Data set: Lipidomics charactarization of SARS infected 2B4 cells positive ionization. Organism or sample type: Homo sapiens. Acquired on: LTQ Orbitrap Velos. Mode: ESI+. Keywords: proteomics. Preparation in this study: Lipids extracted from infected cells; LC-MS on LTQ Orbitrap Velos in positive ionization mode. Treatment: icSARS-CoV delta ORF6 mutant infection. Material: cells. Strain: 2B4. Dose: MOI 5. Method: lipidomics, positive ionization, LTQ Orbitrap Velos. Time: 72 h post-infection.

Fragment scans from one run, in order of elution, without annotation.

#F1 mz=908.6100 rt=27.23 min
strong (>30%): 648.532 890.524 650.611 879.621
medium (5-30%): 283.031 712.589 628.644 891.531 626.621 683.496

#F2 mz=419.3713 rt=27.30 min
strong (>30%): 401.340 363.141 327.283 149.029 167.057
medium (5-30%): 309.255 131.017 345.297 133.038 383.321

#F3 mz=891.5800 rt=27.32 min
strong (>30%): 631.584 873.652 630.573
medium (5-30%): 629.554 874.650 862.649 831.667
weak (<5%): 606.381 585.399 607.293

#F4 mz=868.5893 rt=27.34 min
strong (>30%): 850.610
medium (5-30%): 683.550 184.083 454.380 809.564 832.664 508.386 851.607 770.495 627.547

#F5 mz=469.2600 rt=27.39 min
strong (>30%): 469.259 433.283 399.181
medium (5-30%): 363.205 397.306

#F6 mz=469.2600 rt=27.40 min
strong (>30%): 433.290 399.187
medium (5-30%): 413.250
weak (<5%): 433.917 451.320

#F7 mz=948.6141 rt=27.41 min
strong (>30%): 930.682 931.756 629.577
medium (5-30%): 913.758 819.508 892.576 920.973 688.638 801.546 912.726

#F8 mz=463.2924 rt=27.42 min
strong (>30%): 463.293 363.205 427.317
weak (<5%): 433.282 327.228 445.282 409.306 397.306

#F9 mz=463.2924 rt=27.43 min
strong (>30%): 427.301 363.178
medium (5-30%): 445.306 433.268 407.248 427.938
weak (<5%): 363.812 196.994

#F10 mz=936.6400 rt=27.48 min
strong (>30%): 751.396 750.426 676.518
medium (5-30%): 733.423 695.345 807.448 694.368 901.688 732.453 806.382

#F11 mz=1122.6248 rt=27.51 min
strong (>30%): 857.443
medium (5-30%): 1105.538 573.286 989.470 289.157 759.451 1007.511 909.515 741.389
weak (<5%): 873.446

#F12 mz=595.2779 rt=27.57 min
strong (>30%): 578.240 239.169
medium (5-30%): 321.956 577.605
weak (<5%): 539.279 184.074 356.971 576.679

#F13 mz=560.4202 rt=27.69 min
strong (>30%): 504.449 542.423 543.362
medium (5-30%): 524.482 500.395 514.405 522.341 417.306 525.380 251.151

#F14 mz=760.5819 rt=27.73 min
strong (>30%): 184.001
medium (5-30%): 522.361 575.500 742.566
weak (<5%): 606.571 603.618 743.568 184.840 504.342

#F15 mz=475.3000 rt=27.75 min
strong (>30%): 363.198 362.195 307.109
medium (5-30%): 419.225 361.192 306.133 419.268 251.046 305.129 418.255

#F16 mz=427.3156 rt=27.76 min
strong (>30%): 327.204
medium (5-30%): 409.298 397.287 371.221 345.226
weak (<5%): 370.233

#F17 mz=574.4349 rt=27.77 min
strong (>30%): 102.127 319.152
medium (5-30%): 181.085 165.090 137.059 184.073
weak (<5%): 121.064 209.116 237.146 574.427

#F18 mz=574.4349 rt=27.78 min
strong (>30%): 319.125 375.146 556.373 518.302 427.322
medium (5-30%): 557.401 455.303 445.239 500.550 539.411

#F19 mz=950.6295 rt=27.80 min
strong (>30%): 765.348 709.350
medium (5-30%): 653.246 747.412 708.710 691.336 803.551 821.543 597.255
weak (<5%): 859.494

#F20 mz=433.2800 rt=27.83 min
strong (>30%): 377.180 363.182 433.285 397.303
medium (5-30%): 364.221 415.305 398.320
weak (<5%): 376.203 416.241 320.969

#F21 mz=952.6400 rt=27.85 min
strong (>30%): 767.387 711.324 766.459 710.367
medium (5-30%): 655.260 749.436 654.269 692.543 765.552 709.496

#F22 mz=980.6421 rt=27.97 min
strong (>30%): 897.596 841.523 859.446 803.545 785.436
medium (5-30%): 259.214 915.675 747.327 639.458 931.671

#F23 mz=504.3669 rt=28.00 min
strong (>30%): 392.204 504.361 448.268 348.178 184.073 124.999 486.380 391.202
medium (5-30%): 347.172 413.270

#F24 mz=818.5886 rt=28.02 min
strong (>30%): 800.585 784.597
medium (5-30%): 184.020 633.600
weak (<5%): 704.497 801.676 782.564

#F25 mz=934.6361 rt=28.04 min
strong (>30%): 749.336
medium (5-30%): 731.505 693.335 805.401 899.624 787.481 843.605 527.308 861.470 637.203

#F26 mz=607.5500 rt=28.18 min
strong (>30%): 607.553
medium (5-30%): 266.208 265.192 267.215 551.259 589.448 268.229 322.234 533.523 532.519

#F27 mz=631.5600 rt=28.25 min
strong (>30%): 342.283 341.283 343.271
medium (5-30%): 293.257 265.211 346.255 349.275 557.523 345.252 613.539

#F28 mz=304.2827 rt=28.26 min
strong (>30%): 286.284 256.276 122.130 287.274 249.081
medium (5-30%): 258.278 260.237 284.287 257.300 215.217

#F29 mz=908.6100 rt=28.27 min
strong (>30%): 648.514 890.736 908.623 879.625
medium (5-30%): 647.548 848.576 891.635 650.595 653.566 628.665

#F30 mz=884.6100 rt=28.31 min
strong (>30%): 866.605 283.013 624.576
medium (5-30%): 508.346 625.523 856.679 603.611 184.012 867.565 848.641

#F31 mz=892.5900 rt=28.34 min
strong (>30%): 763.456 707.320 745.444 819.451 557.206
medium (5-30%): 501.177 801.500 689.374 651.252 857.632

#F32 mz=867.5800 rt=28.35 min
strong (>30%): 849.594
medium (5-30%): 656.685 769.517 729.587 850.517 682.593 831.577 627.523 184.018 835.607

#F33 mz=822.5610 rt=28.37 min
strong (>30%): 804.538 637.552
medium (5-30%): 184.004 609.537 549.472 551.525 805.563
weak (<5%): 577.535 786.573 523.455

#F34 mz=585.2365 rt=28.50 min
strong (>30%): 568.167
medium (5-30%): 211.148 339.975 567.170

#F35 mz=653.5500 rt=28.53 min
strong (>30%): 341.235 367.267 369.204 597.309 635.325
medium (5-30%): 267.185 342.247 185.032 199.062 201.061

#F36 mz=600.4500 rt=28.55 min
strong (>30%): 313.227 544.345 314.238
medium (5-30%): 582.424 583.375 543.362 270.181 581.807 269.222 263.163

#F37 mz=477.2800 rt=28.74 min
strong (>30%): 421.209 459.333
medium (5-30%): 420.246 460.257 365.189 462.388 341.301 441.350
weak (<5%): 442.223 461.010

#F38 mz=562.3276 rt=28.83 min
strong (>30%): 516.323 506.258 544.374 328.126 252.115 311.133
medium (5-30%): 206.087 255.067 503.348 224.093

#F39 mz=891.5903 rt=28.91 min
strong (>30%): 631.583 873.608 706.629
medium (5-30%): 607.266 862.584 831.660 874.648 630.539 855.606 283.004

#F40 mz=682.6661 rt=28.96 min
strong (>30%): 664.507 665.452 502.572 626.483 264.288 548.405 458.391 364.238
medium (5-30%): 268.259 183.979

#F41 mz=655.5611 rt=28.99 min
strong (>30%): 655.556 371.262 369.305 341.279 638.304 637.471 599.345
medium (5-30%): 203.112 267.195 297.185

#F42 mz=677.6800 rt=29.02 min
strong (>30%): 339.323 340.297 338.323
medium (5-30%): 184.029 621.377 660.414 321.284 659.475 185.017
weak (<5%): 603.456

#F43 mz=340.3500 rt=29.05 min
strong (>30%): 322.313 304.315
medium (5-30%): 323.255
weak (<5%): 305.296 283.274 255.265 269.267 241.244 227.216 213.212

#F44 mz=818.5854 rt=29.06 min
strong (>30%): 800.604 784.615
medium (5-30%): 184.048 633.607 801.360
weak (<5%): 676.504

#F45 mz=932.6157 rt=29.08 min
strong (>30%): 914.593
medium (5-30%): 525.412 915.595 672.570 635.284 287.027 691.283 673.219 791.648 803.545

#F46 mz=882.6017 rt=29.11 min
strong (>30%): 622.487 864.745 282.973 795.516 792.928 822.576
medium (5-30%): 621.589 544.368 607.698 865.718

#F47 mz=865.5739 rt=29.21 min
strong (>30%): 680.582 847.623
medium (5-30%): 605.450 679.692 654.662 848.507
weak (<5%): 819.718 829.757 855.437 606.514

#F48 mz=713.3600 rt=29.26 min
strong (>30%): 696.201 579.440
medium (5-30%): 578.455 650.257 657.449
weak (<5%): 577.685 696.839 678.362 694.913

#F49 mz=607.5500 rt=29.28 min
strong (>30%): 607.551
medium (5-30%): 266.209 551.283 265.210 267.203 589.445 268.219 322.249 533.541 298.268

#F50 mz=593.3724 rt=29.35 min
strong (>30%): 537.385 575.462 585.008
medium (5-30%): 547.533 519.315 536.427 576.341 459.373 266.297 265.238

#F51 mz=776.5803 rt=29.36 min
strong (>30%): 758.583 184.018 591.547
medium (5-30%): 577.548
weak (<5%): 759.360 592.226

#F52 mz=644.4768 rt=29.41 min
strong (>30%): 132.073 626.531 359.275 627.449 341.271
medium (5-30%): 285.264 557.436 355.329 191.107 342.353

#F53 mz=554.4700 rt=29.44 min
strong (>30%): 536.497
medium (5-30%): 299.287 535.497 298.293 413.260 300.286 498.354 537.484
weak (<5%): 344.248 295.181

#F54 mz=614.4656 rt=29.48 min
strong (>30%): 597.355 596.306 327.282 558.392
medium (5-30%): 481.287 328.304 579.339 275.148 358.239 269.206

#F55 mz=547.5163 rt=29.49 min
strong (>30%): 210.159 530.487 227.171
weak (<5%): 529.561 512.495 505.295 531.190 513.471

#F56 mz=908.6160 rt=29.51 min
strong (>30%): 648.534 890.541
medium (5-30%): 282.968 647.549 891.614 650.555 255.201 879.622 227.266 848.283

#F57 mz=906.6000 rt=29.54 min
strong (>30%): 888.624 889.775 646.574
medium (5-30%): 860.319 876.582 870.746 847.045 645.618 874.810 850.520

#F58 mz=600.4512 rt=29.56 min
strong (>30%): 313.251 314.247 582.435
medium (5-30%): 583.440 513.356 544.386 581.748 269.260 270.271
weak (<5%): 367.266

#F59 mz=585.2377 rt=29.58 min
strong (>30%): 568.195 529.340
medium (5-30%): 211.118 567.582 339.942 566.515
weak (<5%): 298.262 297.185 270.204 473.365

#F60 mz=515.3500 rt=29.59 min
strong (>30%): 459.279 458.334
medium (5-30%): 457.355 459.952

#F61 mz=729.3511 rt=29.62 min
strong (>30%): 339.938
medium (5-30%): 293.212 650.230 678.307 694.275 636.236 279.203 711.553 538.220 566.161

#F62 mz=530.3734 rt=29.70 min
strong (>30%): 474.261 473.271 206.078
medium (5-30%): 325.136 191.061 512.401 460.359 324.139 389.247 269.074

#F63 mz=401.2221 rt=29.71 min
strong (>30%): 345.111
medium (5-30%): 401.220 383.297 298.278
weak (<5%): 345.727 129.023 289.076 365.286

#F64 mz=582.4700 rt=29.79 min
strong (>30%): 582.465 372.286 298.280
medium (5-30%): 373.290 564.473 316.289
weak (<5%): 565.473 526.287 456.323 299.303

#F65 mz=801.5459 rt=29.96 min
strong (>30%): 219.120
medium (5-30%): 784.516 783.721 184.002 728.348 203.073
weak (<5%): 621.472 560.155 616.547 782.665

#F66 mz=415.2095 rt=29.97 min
strong (>30%): 119.050 270.251 171.097
medium (5-30%): 295.079 271.251 277.070 172.046 126.979 397.290 133.030

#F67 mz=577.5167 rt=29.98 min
strong (>30%): 577.522 265.194
medium (5-30%): 239.175 321.238 503.481 247.203 559.417 237.170
weak (<5%): 521.369 135.052

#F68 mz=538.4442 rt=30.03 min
strong (>30%): 520.420
medium (5-30%): 521.364 298.268
weak (<5%): 397.335 270.216

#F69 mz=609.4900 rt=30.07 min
strong (>30%): 298.272 299.257
medium (5-30%): 590.505 591.504 553.336 337.149
weak (<5%): 371.019

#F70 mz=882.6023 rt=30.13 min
strong (>30%): 864.493 622.473
medium (5-30%): 865.474 282.958 184.058 623.510 795.570 846.676 621.458 600.599

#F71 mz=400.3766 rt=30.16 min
strong (>30%): 298.317 400.380 129.037
medium (5-30%): 345.161 382.300
weak (<5%): 311.292 344.215

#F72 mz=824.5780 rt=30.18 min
strong (>30%): 806.574 639.560
medium (5-30%): 184.013 625.610 611.532 551.490 788.623 790.599 807.590 482.421

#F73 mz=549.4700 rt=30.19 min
strong (>30%): 549.471 270.248 271.225 493.282
medium (5-30%): 219.144 220.118 531.456 306.181 305.160
weak (<5%): 271.962

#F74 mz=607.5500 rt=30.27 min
strong (>30%): 298.272
medium (5-30%): 590.462 551.286 266.233 265.234 337.173 267.221
weak (<5%): 589.464 268.237 552.383

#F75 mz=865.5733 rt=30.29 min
strong (>30%): 680.565 847.598
medium (5-30%): 848.537 679.796 654.591 184.061 778.664
weak (<5%): 491.547 605.579 681.513

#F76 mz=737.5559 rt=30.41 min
strong (>30%): 183.991 719.471 263.181 185.055
medium (5-30%): 681.379 720.485 552.491 661.489 475.340 601.586

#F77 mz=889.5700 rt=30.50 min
strong (>30%): 629.553 871.556 282.961
medium (5-30%): 505.210 628.523 627.539 872.561 607.538 283.981 605.472

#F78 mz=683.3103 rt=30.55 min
strong (>30%): 666.294 665.449 627.358 624.443 549.423 365.272 364.264
medium (5-30%): 309.269 594.919 548.422

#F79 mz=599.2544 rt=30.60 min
strong (>30%): 582.151 313.247 225.145
medium (5-30%): 339.955 543.334 580.781
weak (<5%): 269.194

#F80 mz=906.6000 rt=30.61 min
strong (>30%): 888.711 646.600
medium (5-30%): 889.596 846.776 877.447 870.656 777.511 645.534 819.536 721.450

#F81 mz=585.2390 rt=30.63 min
strong (>30%): 568.025 529.314
medium (5-30%): 211.126 339.918 566.478 298.223
weak (<5%): 269.201 297.130 473.281 528.498

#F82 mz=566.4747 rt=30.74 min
strong (>30%): 548.464 298.260
medium (5-30%): 316.291 295.131 549.468 530.341 510.370 356.185 440.332 528.324

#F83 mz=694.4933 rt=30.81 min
strong (>30%): 607.412 184.014
medium (5-30%): 638.380 676.454 337.327 514.549 319.312 677.377
weak (<5%): 532.468 582.383

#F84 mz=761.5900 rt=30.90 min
strong (>30%): 184.013
medium (5-30%): 743.585 184.992 607.559 506.435
weak (<5%): 507.406 576.525 744.535 606.587

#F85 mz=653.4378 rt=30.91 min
strong (>30%): 635.468 533.357 597.361 515.346
medium (5-30%): 517.371 341.279 259.049 634.818 625.425 199.058

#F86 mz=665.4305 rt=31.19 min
strong (>30%): 647.459 609.365
medium (5-30%): 591.399 443.307
weak (<5%): 499.371 553.346 610.005

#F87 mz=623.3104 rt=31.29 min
strong (>30%): 567.324 606.188
medium (5-30%): 267.220 321.989 511.263
weak (<5%): 356.993

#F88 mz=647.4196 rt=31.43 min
strong (>30%): 591.364 535.311 479.222
medium (5-30%): 536.338 480.247 629.557 592.357 423.144 628.654
weak (<5%): 184.038

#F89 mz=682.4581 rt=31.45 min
strong (>30%): 626.399
medium (5-30%): 570.293 625.427 648.459 664.465 502.492 665.548
weak (<5%): 520.518 569.319 592.422

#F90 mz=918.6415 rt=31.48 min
strong (>30%): 621.236 565.218 677.259
medium (5-30%): 511.299 733.307 455.206 399.140 623.427
weak (<5%): 567.300 620.032

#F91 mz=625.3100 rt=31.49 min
strong (>30%): 608.096 339.256 569.302 267.199
medium (5-30%): 341.270 568.345 269.186 324.049 268.270 321.931

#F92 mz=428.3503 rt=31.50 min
strong (>30%): 299.005 355.177 288.254 410.370 411.260 354.438
medium (5-30%): 341.066 311.268 242.987 318.782

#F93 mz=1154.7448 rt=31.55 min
strong (>30%): 801.245 745.226 857.312 913.402
medium (5-30%): 747.394 691.299 951.519 579.220 969.529 635.332

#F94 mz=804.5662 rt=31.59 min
strong (>30%): 605.538
medium (5-30%): 619.560 786.582 183.999
weak (<5%): 606.160 770.601

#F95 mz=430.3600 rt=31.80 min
strong (>30%): 311.266 357.123 301.084 356.119 300.182
medium (5-30%): 412.449 413.352 341.974 320.862 299.295

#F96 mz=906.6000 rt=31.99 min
strong (>30%): 888.675 646.552
medium (5-30%): 889.641 605.675 821.657 870.620 282.993 846.522 645.541 387.254

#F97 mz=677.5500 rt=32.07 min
strong (>30%): 184.041
medium (5-30%): 185.022 659.555 186.016 621.473
weak (<5%): 660.576

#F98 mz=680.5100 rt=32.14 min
strong (>30%): 184.014
medium (5-30%): 185.012 186.001 624.406
weak (<5%): 662.522

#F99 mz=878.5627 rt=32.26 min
strong (>30%): 184.010 860.612
medium (5-30%): 536.564 550.420 568.459 693.642
weak (<5%): 554.490 578.603 861.786 605.631

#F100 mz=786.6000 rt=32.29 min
strong (>30%): 183.969 768.582
medium (5-30%): 601.474 645.457 522.318 632.561
weak (<5%): 769.498 504.405 184.831
